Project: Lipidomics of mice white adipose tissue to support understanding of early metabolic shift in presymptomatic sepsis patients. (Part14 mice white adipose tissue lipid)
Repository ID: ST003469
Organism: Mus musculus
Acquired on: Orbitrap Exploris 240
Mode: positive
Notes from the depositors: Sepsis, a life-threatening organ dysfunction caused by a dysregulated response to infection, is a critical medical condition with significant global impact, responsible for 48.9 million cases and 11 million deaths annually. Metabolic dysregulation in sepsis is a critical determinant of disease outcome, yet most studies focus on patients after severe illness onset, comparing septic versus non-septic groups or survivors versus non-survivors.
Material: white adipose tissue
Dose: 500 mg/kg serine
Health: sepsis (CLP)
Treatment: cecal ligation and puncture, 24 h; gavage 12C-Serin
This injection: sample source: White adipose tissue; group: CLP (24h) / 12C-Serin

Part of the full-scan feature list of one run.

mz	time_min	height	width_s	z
729.231	6.37	5.6e5	6	-
716.230	6.37	4.2e5	6	1
803.161	6.37	4.1e5	6	-
943.227	6.37	3.0e5	7	1
864.228	6.38	1.8e6	6	-
820.173	6.38	1.4e6	7	1
968.260	6.38	8.2e5	6	1
940.228	6.38	7.2e5	7	1
729.122	6.38	4.7e5	6	1
727.533	6.38	3.9e5	7	-
955.243	6.38	3.6e5	6	1
912.197	6.39	1.9e6	8	1
819.172	6.39	1.5e6	7	-
987.216	6.39	6.2e5	13	-
804.551	6.39	5.8e5	8	1
841.153	6.39	5.4e5	6	1
802.163	6.39	4.4e5	7	-
628.192	6.39	3.7e5	3	-
681.471	6.39	3.4e5	6	1
954.241	6.39	2.9e5	6	-
801.161	6.40	5.0e5	7	-
857.129	6.40	4.7e5	5	1
879.242	6.40	3.1e5	3	-
726.531	6.41	8.4e5	7	-
450.431	6.41	6.4e5	7	1
740.547	6.41	4.7e5	7	1
730.208	6.41	3.3e5	4	1
988.215	6.42	5.3e5	10	1
986.216	6.44	6.3e5	13	-
714.507	6.48	8.8e5	7	1
654.247	6.49	8.1e5	8	1
523.151	6.49	3.7e5	7	-
519.139	6.50	7.6e5	9	-
647.145	6.50	3.0e5	7	-
760.201	6.51	2.0e6	7	1
522.151	6.51	6.6e5	7	-
892.257	6.52	7.0e5	7	1
788.232	6.52	3.0e5	5	-
446.121	6.54	3.4e5	11	-
520.139	6.54	3.4e5	10	-
594.158	6.54	3.2e5	6	-
671.242	6.55	4.7e5	7	-
736.241	6.55	2.8e5	7	-
716.229	6.56	1.4e6	9	1
728.230	6.57	2.2e6	8	1
703.150	6.57	7.8e5	7	1
593.158	6.57	6.9e5	7	-
670.239	6.57	5.9e5	9	-
764.523	6.57	4.4e5	7	1
791.122	6.57	3.4e5	7	-
202.078	6.60	3.8e6	8	1
758.276	6.60	3.6e6	7	1
563.074	6.60	3.1e6	7	1
579.106	6.60	2.3e6	7	1
652.146	6.60	2.2e6	7	-
653.144	6.60	1.6e6	7	1
655.195	6.60	1.0e6	7	-
769.141	6.60	9.1e5	7	1
612.163	6.60	8.3e5	7	1
727.234	6.60	5.0e5	5	-
684.203	6.60	5.0e5	10	-
719.228	6.60	3.6e5	8	-
572.437	6.60	2.9e5	8	-
848.516	6.60	2.8e5	11	-
651.146	6.61	3.1e6	7	-
475.003	6.61	1.2e6	6	1
656.196	6.61	8.5e5	6	1
203.086	6.61	6.5e5	8	-
523.098	6.61	3.7e5	6	-
747.220	6.61	3.1e5	6	1
746.222	6.61	3.1e5	8	-
749.258	6.63	4.3e5	8	-
832.584	6.64	6.5e5	12	1
659.994	6.64	5.7e5	6	-
912.197	6.65	2.5e6	23	1
916.195	6.65	6.0e5	24	1
376.395	6.65	5.3e5	3	1
780.510	6.66	3.2e5	6	1
570.547	6.67	2.8e6	6	1
742.561	6.67	1.8e6	6	1
764.542	6.67	6.8e5	5	1
659.491	6.67	5.4e5	9	1
758.583	6.68	3.8e5	5	-
369.352	6.69	4.1e6	8	1
757.557	6.69	1.1e6	8	-
790.538	6.69	3.6e5	6	1
892.300	6.69	3.3e5	10	1
986.216	6.72	4.0e5	7	1
371.241	6.72	3.2e5	8	-
764.523	6.73	4.1e5	5	1
371.264	6.74	1.1e6	3	2
1001.268	6.74	7.3e5	8	1
1000.268	6.74	7.0e5	8	-
578.478	6.74	2.8e5	6	1
730.536	6.75	3.0e5	7	1
722.549	6.76	5.1e5	4	2
725.557	6.78	1.8e6	5	1
803.162	6.78	2.9e5	6	1
787.527	6.79	3.1e5	8	-
520.225	6.80	5.0e5	7	1
836.199	6.81	2.0e6	7	1
864.230	6.81	1.1e6	5	1
892.257	6.81	4.9e5	7	1
801.161	6.81	3.4e5	7	1
640.232	6.84	1.5e6	7	1
924.270	6.85	5.4e5	3	1
379.014	6.85	5.4e5	4	-
389.397	6.85	4.5e5	77	-
900.801	6.85	3.2e5	3	-
304.300	6.85	3.0e5	80	-
526.431	6.85	3.0e5	103	-
740.522	6.86	1.8e6	8	1
954.244	6.87	4.3e5	12	1
968.260	6.88	9.5e5	12	1
910.218	6.89	7.5e5	17	1
940.228	6.90	1.0e6	13	1
915.196	6.91	1.0e6	23	-
900.801	6.91	7.2e5	3	1
902.816	6.91	5.3e5	3	-
760.586	6.91	5.3e5	5	-
874.785	6.91	5.1e5	3	1
898.786	6.91	4.8e5	3	1
876.800	6.91	3.9e5	3	-
872.770	6.91	3.8e5	3	1
772.527	6.92	3.6e5	7	1
379.014	6.92	3.2e5	3	-
416.365	6.94	9.4e5	5	1
770.570	6.94	5.6e5	13	1
1164.137	6.96	3.6e5	7	1
706.539	6.97	1.9e6	9	1
760.200	6.99	8.8e5	7	1
604.494	7.00	4.7e5	7	1
986.216	7.02	7.9e5	13	1
1000.269	7.02	3.9e5	8	1
1042.279	7.02	3.2e5	11	1
912.216	7.05	4.8e5	4	-
832.585	7.06	1.3e6	12	1
686.219	7.10	1.1e6	11	1
836.545	7.15	5.9e5	10	1
729.590	7.17	6.6e5	8	1
800.322	7.20	3.1e6	7	1
786.312	7.20	1.7e6	7	1
765.191	7.20	1.2e6	7	1
771.274	7.20	7.8e5	7	-
758.276	7.20	4.5e5	7	-
667.176	7.21	2.9e6	7	1
792.248	7.21	9.4e5	7	1
785.285	7.21	5.6e5	7	-
735.563	7.21	3.0e5	8	-
202.078	7.22	2.5e6	7	1
745.191	7.22	8.4e5	7	-
746.189	7.22	8.4e5	10	-
355.070	7.22	8.3e5	7	1
429.089	7.22	7.3e5	7	1
359.028	7.22	5.2e5	7	-
759.277	7.22	3.9e5	6	1
864.232	7.22	3.5e5	7	-
684.204	7.22	3.2e5	10	-
744.191	7.24	1.0e6	7	-
836.198	7.24	8.9e5	9	1
299.062	7.24	4.3e5	9	-
630.194	7.24	3.9e5	84	-
760.200	7.25	4.1e6	7	1
790.247	7.25	1.5e6	7	-
791.249	7.25	1.2e6	7	-
203.086	7.26	5.7e5	6	-
816.263	7.26	5.2e5	7	-
817.266	7.26	4.4e5	7	1
911.219	7.26	3.9e5	7	-
429.373	7.26	3.5e5	11	-
629.195	7.27	4.3e5	84	-
912.205	7.27	4.0e5	11	1
818.268	7.27	3.3e5	7	1
910.218	7.28	3.8e5	9	-
906.314	7.33	4.1e5	11	1
1000.268	7.36	3.8e5	9	-
1002.268	7.36	3.5e5	9	1
630.510	7.38	9.2e5	7	1
658.541	7.38	3.6e5	5	1
863.289	7.39	5.3e5	7	1
635.465	7.39	4.7e5	7	1
651.438	7.39	3.3e5	6	1
804.551	7.40	8.5e5	8	1
862.288	7.40	5.9e5	7	-
748.528	7.48	6.3e5	9	1
722.512	7.49	2.9e5	10	1
554.478	7.50	7.2e5	7	1
559.433	7.50	4.8e5	7	1
575.407	7.50	3.5e5	6	1
659.527	7.52	4.1e5	7	1
819.265	7.54	1.7e6	8	1
788.233	7.54	1.0e6	7	-
789.233	7.54	9.2e5	7	1
761.111	7.54	3.0e5	7	-
857.185	7.57	3.4e6	8	-
873.160	7.57	3.3e6	9	-
818.194	7.57	2.7e6	9	1
875.158	7.57	2.7e6	8	1
706.594	7.57	1.2e6	9	-
834.220	7.57	2.9e5	10	1
840.197	7.58	6.8e5	7	1
912.199	7.58	6.6e5	8	1
822.171	7.58	3.1e5	8	1
836.199	7.59	3.4e6	8	1
760.131	7.59	3.1e5	7	1
817.194	7.60	3.2e6	8	-
858.185	7.60	2.8e6	8	1
705.591	7.60	2.6e6	10	-
874.160	7.60	2.4e6	9	-
686.219	7.60	2.3e6	10	1
790.538	7.60	2.2e6	10	1
857.229	7.60	1.5e6	9	1
864.230	7.60	1.2e6	8	1
879.242	7.60	1.1e6	7	-
878.242	7.61	8.4e5	8	-
893.256	7.61	7.1e5	8	-
892.256	7.61	4.1e5	7	-
841.153	7.61	3.1e5	7	1
707.597	7.61	3.1e5	10	-
857.128	7.61	2.9e5	8	-
536.504	7.62	1.2e6	8	1
558.486	7.62	4.6e5	8	1
518.493	7.63	8.1e5	7	1
604.493	7.63	5.5e5	6	-
609.593	7.63	4.5e5	7	1
830.568	7.63	3.0e5	10	-
835.290	7.66	3.3e5	9	-
802.246	7.67	7.9e5	6	-
803.249	7.67	7.3e5	7	-
758.223	7.67	6.6e5	8	-
914.530	7.67	5.1e5	8	1
812.039	7.67	3.8e5	6	2
986.220	7.67	3.6e5	11	-
630.509	7.67	2.8e5	7	-
725.164	7.69	5.3e5	7	1
865.530	7.69	4.5e5	8	-
835.605	7.69	4.3e5	8	-
711.204	7.69	4.3e5	8	-
823.274	7.69	3.6e5	7	-
688.183	7.69	3.0e5	7	-
832.496	7.69	2.8e5	7	-
790.576	7.70	1.9e6	7	1
917.544	7.70	8.2e5	7	1
759.645	7.70	6.9e5	5	-
790.248	7.70	6.1e5	8	-
759.456	7.70	4.7e5	6	-
985.531	7.70	4.5e5	6	1
942.526	7.70	4.3e5	8	-
770.061	7.70	3.4e5	7	-
878.520	7.70	3.3e5	8	-
813.546	7.70	3.2e5	9	-
975.501	7.70	3.0e5	6	-
202.078	7.71	3.4e6	10	1
797.161	7.71	3.2e6	8	1
796.525	7.71	3.0e6	6	1
781.187	7.71	3.0e6	8	1
842.522	7.71	1.4e6	9	1
777.540	7.71	7.5e5	6	2
759.223	7.71	6.8e5	5	-
833.293	7.71	6.4e5	8	-
791.249	7.71	5.5e5	8	3
817.623	7.71	5.4e5	8	-
686.182	7.71	5.4e5	7	-
862.288	7.71	5.2e5	8	1
816.622	7.71	4.8e5	6	-
792.245	7.71	4.6e5	7	1
831.658	7.71	4.6e5	8	1
712.205	7.71	3.6e5	6	-
222.112	7.71	2.8e5	49	-
848.544	7.72	7.9e5	7	1
203.086	7.72	7.4e5	8	-
832.295	7.72	6.7e5	10	-
781.055	7.72	6.5e5	5	-
838.512	7.72	4.0e5	8	-
687.184	7.72	3.8e5	7	-
815.052	7.72	3.3e5	4	2
826.543	7.72	3.0e5	7	-
910.511	7.73	6.7e5	9	1
834.296	7.73	6.0e5	8	-
811.539	7.73	3.2e5	6	-
371.241	7.73	3.1e5	24	-
943.527	7.73	3.0e5	7	-
398.762	7.74	8.0e5	8	2
769.557	7.74	4.5e5	8	-
691.510	7.74	2.9e5	9	-
667.177	7.75	3.5e5	7	1
690.508	7.79	5.2e5	10	-
907.316	7.82	2.9e5	8	-
580.494	7.84	1.2e6	15	1
585.449	7.84	7.1e5	13	1
601.422	7.84	5.7e5	14	1
686.219	7.85	9.8e5	12	1
906.312	7.85	3.2e5	9	-
717.590	7.86	6.1e5	9	1
714.249	7.86	4.3e5	5	-
608.526	7.86	3.8e5	12	1
715.250	7.86	3.7e5	4	1
721.163	7.86	3.4e5	8	-
689.217	7.87	3.3e5	10	-
784.658	7.88	7.2e5	9	-
355.070	7.88	4.7e5	8	-
593.158	7.89	7.3e5	9	1
742.283	7.89	7.1e5	7	1
955.756	7.89	6.4e5	7	1
950.801	7.89	4.2e5	8	1
822.540	7.89	3.4e5	12	-
817.191	7.89	3.3e5	5	1
874.161	7.89	3.1e5	8	1
873.161	7.89	3.0e5	9	-
908.293	7.90	1.3e6	7	1
468.336	7.90	1.1e6	9	-
790.536	7.90	4.5e5	10	-
446.121	7.90	3.5e5	7	-
897.275	7.90	3.1e5	6	-
858.185	7.90	3.1e5	7	1
933.777	7.90	3.0e5	7	1
852.230	7.91	2.9e6	7	1
445.367	7.91	7.3e5	11	-
894.276	7.91	6.5e5	9	1
968.258	7.91	5.7e5	7	1
820.585	7.91	3.4e5	9	1
452.363	7.93	2.3e6	9	1
912.198	7.93	8.7e5	8	1
868.539	7.93	4.2e5	12	1
785.661	7.93	3.6e5	8	-
806.567	7.94	2.1e6	13	1
880.261	7.94	1.4e6	8	1
488.434	7.94	7.4e5	9	-
940.228	7.94	5.0e5	8	1
881.734	7.94	3.5e5	6	1
788.596	7.94	3.5e5	12	-
469.340	7.94	3.5e5	9	-
834.600	7.95	7.0e5	10	-
489.431	7.95	4.7e5	9	-
896.275	7.95	4.3e5	9	-
640.587	7.97	4.5e5	9	1
763.199	8.01	3.3e5	5	-
283.175	8.03	3.1e5	4	-
720.554	8.05	2.1e6	11	1
716.523	8.05	1.0e6	6	-
1165.137	8.05	8.2e5	7	-
628.194	8.05	7.6e5	170	-
1221.204	8.06	9.0e5	8	1
1167.135	8.06	5.5e5	5	-
360.029	8.07	1.3e6	7	-
815.215	8.08	3.3e6	9	-
227.022	8.08	9.7e5	7	-
909.245	8.08	8.4e5	7	1
703.215	8.08	6.3e5	18	-
344.977	8.08	5.5e5	7	-
268.978	8.09	3.2e6	7	-
816.214	8.09	2.8e6	10	1
371.101	8.09	2.5e6	7	-
951.282	8.09	2.2e6	10	-
893.227	8.09	1.9e6	5	-
429.089	8.09	1.7e6	8	-
308.026	8.09	1.4e6	7	-
930.208	8.09	8.8e5	7	-
361.026	8.09	8.6e5	8	-
281.051	8.09	8.0e5	8	-
430.089	8.09	7.9e5	11	-
299.062	8.10	2.9e6	9	1
906.314	8.10	1.5e6	9	-
445.120	8.10	1.4e6	6	-
761.201	8.10	1.2e6	9	-
231.571	8.10	1.1e6	7	-
654.125	8.10	1.1e6	11	-
341.018	8.10	9.9e5	5	-
926.460	8.10	9.8e5	5	-
1220.199	8.10	9.2e5	5	-
223.064	8.10	8.8e5	12	-
977.284	8.10	7.8e5	8	-
231.563	8.10	7.6e5	10	-
227.449	8.10	7.6e5	8	-
359.028	8.11	3.6e6	8	-
203.086	8.11	2.9e6	7	-
925.427	8.11	2.1e6	8	1
285.010	8.11	1.8e6	8	-
835.224	8.11	1.4e6	10	-
231.071	8.11	1.3e6	8	-
231.321	8.11	1.1e6	8	-
231.064	8.11	8.8e5	8	-
911.244	8.11	8.3e5	10	-
248.059	8.11	5.9e5	8	-
965.297	8.12	3.1e6	10	-
939.287	8.12	2.8e6	6	1
938.287	8.12	2.2e6	9	-
878.283	8.12	2.0e6	10	1
925.114	8.12	1.9e6	9	1
225.043	8.12	1.7e6	8	-
792.591	8.12	1.3e6	11	1
975.281	8.12	9.9e5	8	-
655.123	8.12	9.8e5	9	-
950.282	8.12	8.5e5	10	-
231.820	8.12	6.1e5	10	-
653.124	8.13	1.9e6	8	-
894.228	8.13	6.6e5	5	-
431.085	8.13	5.9e5	5	-
833.225	8.14	1.6e6	9	-
907.315	8.14	1.0e6	9	-
